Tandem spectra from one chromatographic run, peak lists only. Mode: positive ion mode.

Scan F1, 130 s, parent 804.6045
804.5933: 999
787.5726: 18
786.5251: 24
746.4438: 14
745.4950: 9
744.5305: 6
621.4944: 7
591.3568: 58
548.3584: 153
547.3558: 134
546.3563: 82
524.3770: 6
489.2826: 16
488.2893: 21
488.2649: 6
487.2846: 9
487.2651: 8
414.2614: 6
413.2611: 12
184.0741: 11
177.1096: 7
133.0850: 11

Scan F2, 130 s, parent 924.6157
924.6121: 432
907.4006: 52
893.4392: 35
866.5096: 73
865.4189: 57
864.5823: 73
864.5361: 33
864.4887: 72
847.6158: 48
569.2281: 41
564.3293: 51
548.3322: 35
547.3604: 62
546.3514: 999
531.2744: 35
487.2814: 87
394.3536: 661
377.3253: 330
195.1219: 158
104.1081: 33

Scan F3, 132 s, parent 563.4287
563.4268: 999
504.2588: 417
503.2841: 14
503.2542: 57
339.2529: 39
283.1870: 60
162.9548: 22
105.1122: 17
104.1082: 52

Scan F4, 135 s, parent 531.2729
531.2726: 999
529.6929: 14
472.3062: 351
471.3094: 58
471.2809: 14
428.2920: 26
427.2730: 16
411.1820: 63
397.2014: 81
342.3159: 19
307.1191: 42
279.1227: 41
263.1294: 46
237.1657: 19
235.1508: 32
177.0880: 15
161.0210: 14
135.0809: 15
133.0657: 86
129.0587: 18
119.0863: 397
104.1082: 30

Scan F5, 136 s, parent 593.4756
593.4783: 999
576.4876: 59
576.4648: 210
575.4626: 274
558.4581: 380
557.4672: 58
557.4490: 88
540.4564: 56
535.4079: 49
533.3372: 30
504.4364: 17
450.3553: 16
444.3619: 27
428.3535: 15
426.3432: 15
404.3606: 30
391.3660: 27
389.3328: 33
297.2452: 19
279.2305: 46
277.2182: 19
165.1669: 19

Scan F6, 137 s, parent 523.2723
523.2727: 999
506.3770: 7
506.3088: 61
505.4216: 126
505.3739: 20
505.3445: 109
487.4030: 66
487.3874: 46
469.3987: 75
393.3624: 24
353.3267: 23
347.2998: 17
331.1433: 16
327.2030: 27
235.1466: 14
185.0740: 36
184.0743: 111
133.1398: 10
132.1377: 21
104.1039: 21
86.0974: 13
59.0654: 142

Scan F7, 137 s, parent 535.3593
535.3600: 281
524.3698: 999
506.3598: 110
490.3112: 40
487.2804: 269
184.0733: 110
104.1072: 69

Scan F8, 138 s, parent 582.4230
582.4231: 135
524.3698: 999
506.3609: 98
184.0733: 122
104.1077: 31

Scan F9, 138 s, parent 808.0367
808.0317: 362
546.3531: 999
487.2791: 189

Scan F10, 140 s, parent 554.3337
554.3358: 999
546.3539: 559
537.4429: 63
537.4113: 182
537.2131: 58
537.1816: 103
536.3299: 68
519.4329: 84
519.3972: 64
503.2469: 66
501.3958: 41
496.3413: 556
495.3041: 37
494.1748: 67
487.2842: 175
478.3326: 36
447.2188: 47
377.0979: 70
371.0984: 38
327.2060: 48
184.0744: 89
104.1074: 129

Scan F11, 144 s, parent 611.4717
594.4800: 115
576.4692: 131
558.4599: 46
524.3702: 999
506.3604: 50
184.0728: 67

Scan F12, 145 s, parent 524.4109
522.6939: 67
506.3608: 899
447.2871: 54
341.3058: 124
258.1103: 59
184.0730: 999
166.0624: 34
125.0003: 79
104.1082: 321
86.0983: 60

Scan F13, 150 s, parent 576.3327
576.3318: 999
559.4648: 32
558.4578: 142
541.4600: 36
531.2722: 998
522.4364: 38
516.3254: 37
462.3638: 43
411.1832: 64
404.3530: 41
397.2001: 145
307.1219: 32
263.1268: 76
235.1519: 30
184.0720: 33
133.0648: 68
119.0861: 296

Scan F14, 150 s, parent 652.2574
635.3865: 47
635.2919: 999
635.2559: 99
605.2649: 61
592.4701: 45
579.2531: 44
579.2200: 222
523.1651: 190
417.2196: 38
337.1554: 102
322.2076: 66
186.0754: 46
185.0762: 92
184.0730: 238

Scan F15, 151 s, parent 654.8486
638.3062: 999
637.3026: 905
582.2438: 318
581.2410: 455
526.1816: 81
525.1787: 132
393.0852: 43
337.0234: 45

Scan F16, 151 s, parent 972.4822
972.4779: 310
654.3303: 439
638.3106: 46
637.3033: 999
581.2422: 170

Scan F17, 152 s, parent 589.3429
531.2763: 63
282.2508: 42
59.0638: 999

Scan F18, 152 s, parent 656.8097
656.8071: 355
654.3313: 123
648.2936: 39
640.3103: 142
639.3091: 998
638.3015: 44
637.3021: 999
584.2444: 41
583.2456: 353
582.2424: 90
581.2399: 322
527.1835: 72
526.1829: 36
525.1779: 78

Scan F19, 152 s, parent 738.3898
659.2877: 53
637.3019: 999
581.2421: 314
525.1746: 89
102.1286: 658
102.0912: 89
101.1096: 58

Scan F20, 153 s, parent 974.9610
974.9555: 803
966.4396: 47
659.2852: 681
655.3323: 39
654.3300: 231
640.3107: 42
639.3122: 101
638.3074: 146
637.3031: 999
581.2405: 126

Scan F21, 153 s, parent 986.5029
986.4910: 314
682.3626: 999
677.2575: 47
676.2632: 91
675.2628: 97
660.2905: 76
659.2845: 126
654.3289: 200
637.3028: 763
581.2432: 113

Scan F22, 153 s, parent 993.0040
992.9926: 128
696.3545: 30
695.3541: 925
654.3314: 225
638.2981: 35
637.3039: 999
581.2464: 86

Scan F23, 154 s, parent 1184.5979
1184.5952: 444
637.3036: 69
548.2993: 129
531.2729: 999
397.2005: 55

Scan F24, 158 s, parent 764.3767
723.2255: 292
711.2074: 207
704.4222: 82
704.3743: 124
704.3342: 124
704.3028: 316
702.3682: 151
702.2448: 164
644.3122: 624
644.2901: 79
643.2806: 118
637.3062: 999
617.4545: 154
617.1880: 193
617.1758: 309
581.2335: 187
579.5273: 112
554.2460: 219
553.2380: 329
128.1151: 304
128.0811: 135
127.1163: 70

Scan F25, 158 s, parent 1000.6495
1000.6348: 488
659.2806: 31
637.3043: 66
364.3418: 999
347.3144: 497
151.0958: 338

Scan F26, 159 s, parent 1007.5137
1007.5266: 469
947.5180: 378
947.4896: 166
946.4788: 39
737.2871: 43
736.2817: 80
724.4043: 605
695.3453: 42
655.3276: 172
654.3279: 234
638.3047: 160
637.3020: 543
617.4841: 105
617.4536: 115
617.1907: 63
581.2245: 84
371.3045: 408
371.2320: 53
370.3010: 999
369.3000: 971
354.3413: 50
353.3413: 83

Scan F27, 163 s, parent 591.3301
591.3324: 999
574.4545: 26
556.4642: 10
556.4325: 17
555.4335: 13
538.4283: 8
533.3501: 37
532.2753: 85
531.2719: 10
477.3413: 8
411.1720: 6
398.2084: 7
339.2538: 33
337.2322: 7
279.2320: 10
263.1274: 6
177.1286: 21
135.0815: 8
120.0902: 7
119.0860: 16
60.0673: 18
59.0638: 129

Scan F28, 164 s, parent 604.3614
604.3615: 999
587.4656: 10
586.4291: 6
569.4116: 11
546.3201: 6
544.3719: 6
531.2710: 129
517.2924: 9
463.3638: 8
411.1774: 11
397.2822: 6
397.2040: 21
324.2799: 47
323.2759: 32
263.1229: 7
184.0749: 9
133.0637: 9
119.0861: 28
74.0988: 175

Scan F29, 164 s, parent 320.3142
320.3173: 393
303.2898: 762
303.2118: 36
107.0715: 999
89.0610: 396
57.0752: 34

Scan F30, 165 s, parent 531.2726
531.2729: 999
411.1790: 83
397.2014: 111
307.1179: 51
263.1267: 92
243.1022: 18
235.1481: 28
135.0814: 16
133.0651: 97
119.0861: 465

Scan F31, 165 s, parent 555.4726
555.4700: 999
538.4668: 18
538.4570: 7
538.4275: 18
538.4023: 16
520.4530: 7
520.4047: 7
519.2832: 10
497.2739: 20
495.3410: 10
495.1793: 7
421.1908: 16
421.1793: 29
420.1762: 23
327.2172: 19
327.1986: 11
133.0863: 11
59.0623: 216

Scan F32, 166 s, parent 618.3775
618.3756: 999
531.2744: 110
340.2559: 25
339.2486: 25
338.2407: 12
338.2278: 12
337.2368: 30
119.0860: 22
88.1137: 317
88.0785: 24

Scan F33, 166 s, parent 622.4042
622.4033: 999
605.5076: 9
605.4711: 9
587.5091: 7
587.4659: 14
562.3970: 16
562.3336: 21
559.4772: 6
531.2708: 12
481.3587: 7
459.2085: 6
342.2510: 11
341.2594: 20
340.2441: 11
184.0723: 167
104.1180: 5

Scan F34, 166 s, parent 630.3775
630.3774: 999
531.2718: 356
397.2028: 51
307.1149: 24
263.1335: 29
133.0650: 20
119.0872: 64
100.1129: 113

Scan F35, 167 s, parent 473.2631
473.2648: 999
471.7596: 8
455.3901: 8
455.3576: 6
438.3326: 10
437.3593: 8
430.3047: 15
429.3721: 6
414.2754: 8
413.2725: 51
413.2499: 22
353.2021: 11
324.3274: 61
88.1131: 21
59.0638: 186

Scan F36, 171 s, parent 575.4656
575.4612: 999
557.4539: 296
539.4491: 66
475.3802: 26
461.3591: 27
447.3448: 25
433.3298: 48
433.1543: 687
403.3533: 39
389.3366: 23
377.0919: 103
335.1767: 86
321.0316: 36
279.1167: 49
271.2037: 23
223.0531: 26

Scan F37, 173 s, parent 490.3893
490.3864: 999
473.2741: 19
472.3871: 161
455.3694: 28
455.3384: 207
447.2876: 184
427.3468: 27
408.3100: 44
391.2897: 43
313.2774: 23
310.2210: 15
285.2511: 66
245.1420: 51
221.1777: 26
171.1015: 23
149.0188: 31
100.1138: 396
88.1129: 80
83.0945: 12

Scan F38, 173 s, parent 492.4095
492.4064: 637
475.2971: 999
474.3355: 49
457.3700: 101
433.2770: 75
419.2328: 492
411.0911: 36
369.0160: 69
363.1702: 605
338.3507: 92
320.3290: 215
307.1119: 160
251.0450: 188
149.0206: 30
102.1290: 579

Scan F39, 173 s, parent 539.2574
539.2522: 999
522.4188: 221
521.4305: 38
521.3812: 17
521.2806: 13
504.4084: 54
483.1898: 121
479.2520: 24
376.3589: 18
373.0995: 14
372.1017: 28
357.0591: 24
356.9216: 14
253.1202: 31
231.0765: 49
224.1694: 14
184.0742: 21
175.0145: 41
159.0805: 198
131.0845: 16
131.0464: 14
107.0495: 27

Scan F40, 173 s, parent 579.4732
579.4791: 999
562.4996: 16
562.4488: 24
561.5292: 16
561.4825: 346
543.4780: 113
543.4464: 16
534.2913: 99
525.4863: 21
525.4577: 31
437.3569: 14
401.3173: 18
307.2649: 16
303.2479: 16
279.2365: 15
185.1093: 16
165.1377: 26
159.1165: 13
139.1107: 22
59.0637: 95

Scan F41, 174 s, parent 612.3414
612.3463: 307
595.4940: 999
577.4805: 980
559.4733: 360
559.4425: 62
541.4564: 87
531.4810: 37
421.3656: 61
405.3727: 269
403.3588: 34
391.3575: 89
315.2541: 398
297.2417: 467
293.2354: 33
281.2466: 105
279.2327: 631
277.2195: 44
263.2358: 64
261.2217: 54
245.2299: 47
185.1163: 49
74.1016: 37

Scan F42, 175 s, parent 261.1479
244.1972: 242
244.1584: 69
226.1787: 78
220.0632: 99
219.0575: 131
208.1816: 138
201.0918: 105
201.0572: 157
200.0603: 63
200.0211: 94
189.1722: 61
184.1060: 80
160.0409: 140
160.0009: 112
159.0321: 344
158.9955: 382
141.0469: 88
141.0067: 202
140.0019: 263
99.9834: 210
98.9771: 999
54.9865: 137

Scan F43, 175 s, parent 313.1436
313.1466: 658
296.2264: 135
296.1920: 34
278.2152: 112
239.1500: 43
239.0699: 86
212.1228: 65
205.0833: 362
170.1208: 55
149.0228: 999
137.0973: 65
91.0556: 726
65.0451: 45
59.0632: 103

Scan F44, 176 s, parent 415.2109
415.2063: 999
398.3261: 103
398.2275: 186
397.3296: 41
397.2958: 82
387.3606: 41
380.3536: 161
355.2599: 39
355.2386: 39
355.2093: 78
348.3019: 58
330.2859: 38
295.1960: 53
207.1368: 59
135.0791: 108
132.1343: 176
119.0863: 829
117.0640: 78
107.0877: 32
89.1180: 88
88.1166: 100
59.0630: 123

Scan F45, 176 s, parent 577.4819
577.4808: 849
559.4678: 454
545.4083: 49
541.4758: 39
541.4486: 37
532.2752: 999
531.2786: 73
517.3566: 47
463.3845: 31
412.1832: 37
405.3651: 43
398.2052: 74
397.1919: 37
391.3488: 54
264.1354: 33
263.1291: 35
134.0677: 32
133.0663: 40
120.0888: 70
119.0857: 221

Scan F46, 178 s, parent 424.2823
424.2820: 999
422.2698: 126
407.3439: 95
407.3185: 42
407.2809: 14
406.3886: 14
406.3267: 33
389.3435: 16
389.3222: 42
323.2387: 25
323.2237: 17
266.1565: 70
266.1420: 13
239.1484: 161
237.1482: 282
235.1747: 25
222.1274: 49
195.1214: 23
177.1153: 20
133.0858: 45
121.0998: 15
89.0602: 28

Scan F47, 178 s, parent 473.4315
473.4279: 999
413.2736: 53
88.1137: 793
88.0771: 68
59.0642: 54

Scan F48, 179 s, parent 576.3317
576.3294: 576
558.4545: 80
531.2731: 999
411.1859: 37
397.2019: 112
263.1295: 81
133.0648: 48
119.0867: 214

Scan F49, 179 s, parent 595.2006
595.2061: 698
578.4838: 538
577.4941: 40
577.4731: 66
560.5151: 81
560.4748: 999
559.4703: 65
542.4739: 112
541.4406: 120
524.4532: 107
478.3912: 165
420.3795: 42
418.3794: 42
406.3793: 42
405.3770: 83
390.3709: 41
297.2432: 36
280.2404: 52
279.2405: 34
279.2285: 34
210.1029: 40
59.0651: 140

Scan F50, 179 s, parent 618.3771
618.3735: 999
601.3831: 12
600.4225: 21
583.4442: 10
573.3359: 13
573.3021: 19
531.2728: 157
435.1700: 16
411.1757: 24
338.2366: 27
337.2371: 30
337.2237: 17
263.1292: 15
161.1309: 15
119.0868: 28
88.1141: 287
88.0766: 30

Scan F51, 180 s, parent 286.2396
269.2477: 99
269.2104: 999
251.2399: 62
251.2013: 766
233.2190: 43
223.2069: 107
215.1836: 111
175.1519: 38
155.1447: 80
149.1385: 40
141.1301: 60
131.0879: 44
123.1198: 41
121.1022: 74
95.0851: 38
93.0725: 59
88.1128: 38
83.0874: 43
81.0722: 54
67.0592: 58
59.0656: 130
57.0746: 49

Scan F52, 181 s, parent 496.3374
496.3392: 999
479.4847: 19
479.4184: 35
479.3962: 40
479.3445: 23
478.3225: 70
461.4335: 19
461.3969: 73
447.3120: 7
443.3904: 114
425.3822: 31
414.2708: 51
345.2980: 10
313.2666: 22
283.1800: 34
184.0724: 168
133.0835: 21
111.0906: 17
104.1090: 37
102.1295: 11
86.0953: 10
60.0903: 8

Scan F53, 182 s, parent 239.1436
239.1401: 999
222.1551: 182
222.1022: 52
221.1084: 26
197.1522: 24
197.1334: 37
197.1076: 37
197.0952: 120
181.1200: 35
180.9766: 140
179.1226: 23
170.0846: 131
169.1051: 34
163.0751: 428
155.0422: 156
154.0893: 54
127.0470: 135
117.0883: 38
105.0329: 169
88.1148: 25
84.0786: 32
59.0520: 47

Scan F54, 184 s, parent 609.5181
609.5142: 999
607.4886: 18
592.4995: 104
592.4716: 97
592.4377: 18
591.4602: 53
574.4849: 250
574.4503: 30
573.4405: 26
549.3569: 42
549.3221: 25
549.2607: 85
489.3215: 48
433.3648: 341
325.2328: 52
323.2296: 58
311.2244: 29
280.2267: 18
277.2130: 36
265.1143: 18
167.0688: 77
59.0644: 121

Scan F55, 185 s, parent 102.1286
102.1290: 999
84.0832: 46
74.0990: 67
61.0687: 37
60.0845: 195
60.0485: 870
58.0696: 121

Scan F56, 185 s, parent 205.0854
188.1194: 108
188.0968: 852
186.9936: 999
170.9720: 386
170.1238: 410
170.0912: 627
169.9662: 616
164.0709: 101
163.9625: 101
152.1175: 97
152.0746: 315
149.0270: 240
145.0565: 379
128.9564: 179
127.9532: 400
124.1205: 131
124.0823: 767
118.0883: 128
103.0118: 200
102.9710: 120
84.9968: 363
79.0533: 105

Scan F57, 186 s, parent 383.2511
383.2501: 434
341.2388: 38
323.2247: 999

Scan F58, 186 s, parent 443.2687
443.2647: 381
383.2441: 318
341.2367: 41
323.2251: 999
309.2092: 323

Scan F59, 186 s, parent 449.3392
449.3371: 999
431.3411: 17
407.2613: 15
389.2546: 127
367.2811: 444
315.2245: 26
104.9917: 34
59.0641: 411

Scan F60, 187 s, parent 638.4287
638.4259: 999
636.3987: 11
621.4942: 7
621.3150: 39
621.2858: 12
620.4422: 6
603.5015: 18
603.4551: 7
597.3322: 6
593.3527: 20
585.4788: 12
582.2484: 20
581.2330: 6
578.3114: 6
526.1727: 15
482.2173: 5
363.1749: 7
279.2275: 6
184.0674: 6
59.0637: 134

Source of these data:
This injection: run type: pooled QC
Study: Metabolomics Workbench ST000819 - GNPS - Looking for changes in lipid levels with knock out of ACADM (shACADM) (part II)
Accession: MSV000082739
